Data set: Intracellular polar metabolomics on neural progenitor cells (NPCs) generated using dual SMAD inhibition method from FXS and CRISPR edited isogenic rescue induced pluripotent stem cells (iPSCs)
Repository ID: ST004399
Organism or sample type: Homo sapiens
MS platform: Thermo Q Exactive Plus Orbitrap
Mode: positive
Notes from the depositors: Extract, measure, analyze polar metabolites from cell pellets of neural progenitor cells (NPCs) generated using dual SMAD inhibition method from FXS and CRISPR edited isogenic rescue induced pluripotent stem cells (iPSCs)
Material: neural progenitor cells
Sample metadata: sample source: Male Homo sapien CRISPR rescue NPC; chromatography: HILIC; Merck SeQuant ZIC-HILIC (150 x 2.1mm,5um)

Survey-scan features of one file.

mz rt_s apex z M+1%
280.983 725 5.6e4 - -
127.050 725 4.8e4 - -
88.079 725 4.5e4 - -
744.586 726 1.8e5 - -
818.846 726 6.0e4 - -
417.376 726 5.9e4 - -
269.211 726 4.3e4 - -
909.938 726 4.2e4 - -
819.145 728 1.3e5 - -
744.950 728 1.1e5 - -
142.948 728 8.6e4 - -
316.190 728 5.5e4 - -
140.107 728 5.4e4 - -
132.077 728 4.1e4 - -
133.101 728 3.9e4 - -
132.089 728 3.7e4 - -
187.144 729 5.7e4 - -
333.168 729 5.5e4 - -
190.097 729 4.7e4 - -
268.089 729 4.4e4 - -
101.060 729 4.2e4 - -
206.102 729 3.7e4 - -
127.087 730 4.3e5 - -
487.213 730 9.2e4 - -
199.132 730 5.3e4 - -
122.086 730 5.0e4 - -
123.060 730 4.7e4 - -
325.160 732 6.1e5 1 14
745.043 732 8.1e4 - -
712.219 732 4.9e4 - -
618.323 733 1.3e5 - -
369.150 733 6.6e4 - -
168.138 733 3.8e4 - -
157.028 733 3.4e4 - -
220.133 735 6.3e4 - -
220.925 735 6.3e4 - -
75.056 735 4.4e4 - -
256.983 735 4.3e4 - -
347.142 735 3.8e4 - -
118.082 736 9.4e4 - -
123.051 736 5.0e4 - -
100.040 736 4.6e4 - -
280.186 736 4.0e4 - -
133.079 738 4.8e4 - -
152.082 739 4.8e4 - -
91.055 742 1.1e5 - -
251.160 742 8.1e4 - -
215.102 742 5.5e4 - -
142.123 742 5.3e4 - -
136.076 743 7.6e4 - -
89.060 743 5.5e4 - -
115.095 743 3.5e4 - -
819.145 745 9.2e4 - -
179.990 745 6.7e4 - -
621.693 745 6.6e4 - -
137.123 746 8.9e4 - -
255.097 746 6.2e4 - -
388.341 746 5.8e4 - -
150.112 746 5.1e4 - -
138.068 748 6.2e5 - -
115.123 748 5.7e5 - -
137.060 748 1.9e5 - -
827.753 748 1.5e5 - -
425.139 748 1.1e5 - -
206.025 748 7.3e4 - -
492.182 748 6.9e4 - -
191.102 749 3.1e5 - -
138.076 749 1.8e5 - -
137.082 749 1.5e5 - -
138.018 749 1.4e5 - -
222.039 749 1.3e5 - -
555.146 749 7.5e4 - -
409.145 749 6.4e4 - -
143.118 749 5.8e4 - -
164.070 749 5.0e4 - -
429.278 749 4.8e4 - -
137.066 751 6.4e5 - -
240.050 751 3.9e5 - -
137.055 751 1.5e5 - -
176.034 751 1.3e5 - -
137.019 751 1.3e5 - -
468.181 751 1.3e5 - -
268.045 751 1.2e5 - -
385.072 751 1.1e5 - -
152.034 751 7.8e4 - -
156.029 751 7.7e4 - -
660.172 751 7.4e4 - -
443.150 751 7.2e4 - -
80.518 751 7.2e4 - -
169.133 751 5.2e4 - -
268.111 751 4.5e4 - -
84.045 752 6.0e5 - -
360.032 752 5.4e5 1 15
166.050 752 1.6e5 - -
400.053 752 7.1e4 - -
73.903 752 6.6e4 - -
209.092 752 6.0e4 - -
421.181 752 5.5e4 - -
148.060 754 4.1e5 - -
365.206 754 4.8e4 - -
272.185 754 4.5e4 - -
138.068 755 6.7e5 - -
93.057 755 9.7e4 - -
617.696 755 9.7e4 - -
216.632 755 5.9e4 - -
172.112 755 5.2e4 - -
171.109 755 4.8e4 - -
94.065 756 3.9e5 - -
137.078 756 3.0e5 - -
137.122 756 1.2e5 - -
366.040 756 9.0e4 - -
744.950 756 8.5e4 - -
166.064 756 5.2e4 - -
156.990 756 5.0e4 - -
192.102 758 1.8e5 - -
254.149 758 1.3e5 - -
85.085 758 1.2e5 - -
179.154 758 1.1e5 - -
744.678 758 1.0e5 - -
618.323 758 9.4e4 - -
118.082 758 8.5e4 - -
705.794 758 5.8e4 - -
180.138 758 5.5e4 - -
202.107 758 5.1e4 - -
156.102 759 7.6e4 - -
137.085 761 1.9e5 - -
621.443 761 1.8e5 - -
137.054 761 1.8e5 - -
621.568 761 1.2e5 - -
89.060 762 4.9e4 - -
122.077 762 4.2e4 - -
168.102 762 4.1e4 - -
278.247 762 4.0e4 - -
137.088 764 1.4e5 - -
247.106 764 4.6e4 - -
710.648 765 1.4e5 - -
91.054 765 1.1e5 - -
714.891 766 1.1e5 - -
714.808 766 9.5e4 - -
779.790 766 5.5e4 - -
187.144 768 6.9e4 - -
200.092 768 5.0e4 - -
178.086 768 4.3e4 - -
122.086 768 4.3e4 - -
311.944 768 3.9e4 - -
621.694 769 7.2e4 - -
779.334 769 5.1e4 - -
779.607 771 8.1e4 - -
383.217 771 5.5e4 - -
269.211 771 4.2e4 - -
779.424 772 7.9e4 - -
993.502 772 7.7e4 - -
182.092 772 5.0e4 - -
150.055 772 4.6e4 - -
621.067 774 7.6e4 - -
779.516 774 7.2e4 - -
97.029 774 5.6e4 - -
137.107 774 3.2e4 - -
127.087 775 4.4e5 - -
714.640 775 1.6e5 - -
142.050 775 6.0e4 - -
264.191 775 4.2e4 - -
123.060 775 4.1e4 - -
122.096 775 3.5e4 - -
175.110 777 2.5e5 - -
237.163 777 6.0e4 - -
175.193 777 5.7e4 - -
292.186 777 5.4e4 - -
175.136 777 4.4e4 - -
158.092 778 6.5e5 1 6
175.096 778 7.3e4 - -
156.149 778 4.8e4 - -
126.066 778 4.3e4 - -
174.112 778 3.9e4 - -
75.058 778 3.7e4 - -
170.117 778 3.4e4 - -
115.123 779 5.8e5 - -
705.938 779 1.7e5 - -
386.206 779 1.5e5 - -
91.054 779 9.6e4 - -
219.109 781 6.6e5 - -
197.101 781 2.4e5 - -
706.224 781 2.3e5 - -
203.175 781 2.0e5 - -
122.060 781 1.1e5 - -
621.693 781 8.7e4 - -
712.006 781 6.7e4 - -
103.087 781 4.5e4 - -
180.044 781 4.0e4 - -
116.071 782 7.0e5 - -
157.108 782 1.2e5 - -
106.100 782 4.7e4 - -
209.149 782 4.0e4 - -
175.129 784 1.4e5 - -
128.107 784 5.0e4 - -
823.593 785 6.8e4 - -
220.112 785 4.1e4 - -
222.181 785 3.7e4 - -
229.166 787 3.0e5 - -
617.947 787 2.6e5 - -
